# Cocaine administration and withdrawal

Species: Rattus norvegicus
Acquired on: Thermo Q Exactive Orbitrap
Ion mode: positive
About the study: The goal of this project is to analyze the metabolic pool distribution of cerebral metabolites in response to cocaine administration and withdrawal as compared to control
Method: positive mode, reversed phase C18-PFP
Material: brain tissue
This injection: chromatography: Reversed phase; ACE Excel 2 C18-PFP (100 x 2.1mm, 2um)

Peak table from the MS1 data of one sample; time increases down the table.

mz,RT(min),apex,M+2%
378.1,3.12,9.4e4,-
223.1,3.12,3.8e4,-
213.2,3.12,2.4e4,-
931.4,3.12,2.3e4,-
261.2,3.12,2.2e4,-
822.7,3.12,2.2e4,-
569.6,3.13,3.1e4,-
853.5,3.13,2.5e4,-
155.1,3.13,6.4e4,-
298.2,3.13,3.7e4,-
560.3,3.13,2.5e4,-
156.1,3.14,9.5e4,-
404.8,3.14,8.0e4,19
482.8,3.14,5.7e4,-
273.2,3.14,4.5e4,-
380.1,3.14,4.5e4,-
795.4,3.14,4.4e4,-
277.1,3.14,4.1e4,-
852.9,3.14,3.6e4,-
298.9,3.14,3.4e4,-
354.9,3.14,3.2e4,-
289.1,3.14,3.1e4,-
499.4,3.14,3.0e4,-
325.0,3.14,2.7e4,-
536.1,3.14,2.5e4,-
505.0,3.14,2.1e4,-
463.0,3.14,2.1e4,-
348.2,3.15,5.0e4,-
564.2,3.15,4.8e4,-
657.2,3.15,4.3e4,-
283.2,3.15,4.3e4,-
347.4,3.15,3.8e4,-
450.9,3.15,3.7e4,-
454.3,3.15,3.5e4,-
286.2,3.15,3.3e4,-
276.0,3.15,3.3e4,-
327.1,3.15,2.8e4,-
881.9,3.15,2.4e4,-
568.8,3.15,8.7e4,-
293.2,3.15,5.0e4,-
304.1,3.15,3.0e4,-
346.2,3.15,2.9e4,-
597.0,3.15,2.6e4,-
852.5,3.15,2.2e4,-
654.2,3.15,2.1e4,-
226.1,3.16,5.2e4,-
188.1,3.16,5.1e4,-
506.3,3.16,3.6e4,-
302.0,3.16,2.7e4,-
176.1,3.17,3.5e4,-
307.3,3.17,3.4e4,-
695.1,3.18,5.4e4,-
594.3,3.18,4.2e4,-
981.6,3.18,3.2e4,-
666.4,3.18,2.6e4,-
736.6,3.18,1.1e5,-
769.4,3.18,5.2e4,-
228.1,3.18,3.6e4,-
442.2,3.18,2.9e4,-
736.2,3.19,6.0e4,-
737.0,3.19,5.4e4,-
359.2,3.19,3.7e4,-
216.3,3.19,3.5e4,-
982.3,3.19,3.3e4,-
233.2,3.19,3.2e4,-
360.2,3.19,2.5e4,-
503.2,3.20,3.8e4,-
776.4,3.20,2.7e4,-
402.2,3.20,2.2e4,-
721.7,3.21,5.6e4,-
525.5,3.21,3.8e4,-
647.7,3.21,8.6e4,-
588.5,3.21,4.0e4,-
583.2,3.21,3.8e4,-
602.0,3.21,2.4e4,-
275.2,3.21,2.4e4,-
583.4,3.22,4.2e4,-
378.0,3.22,4.0e4,-
697.7,3.22,3.2e4,-
621.3,3.22,2.5e4,-
306.1,3.22,2.4e4,-
362.2,3.23,4.1e4,-
361.2,3.23,4.0e4,-
232.1,3.23,3.8e4,-
626.3,3.23,3.4e4,-
616.8,3.23,2.6e4,-
704.9,3.23,2.4e4,-
250.1,3.24,3.8e4,-
313.1,3.24,3.7e4,-
721.1,3.24,2.5e4,-
370.3,3.24,2.5e4,-
898.4,3.24,2.5e4,-
95.4,3.24,9.6e4,-
495.2,3.24,7.3e4,-
719.1,3.24,3.7e4,-
692.5,3.24,2.9e4,-
497.2,3.24,2.8e4,-
604.3,3.24,2.1e4,-
119.1,3.25,5.8e4,-
496.2,3.25,5.1e4,-
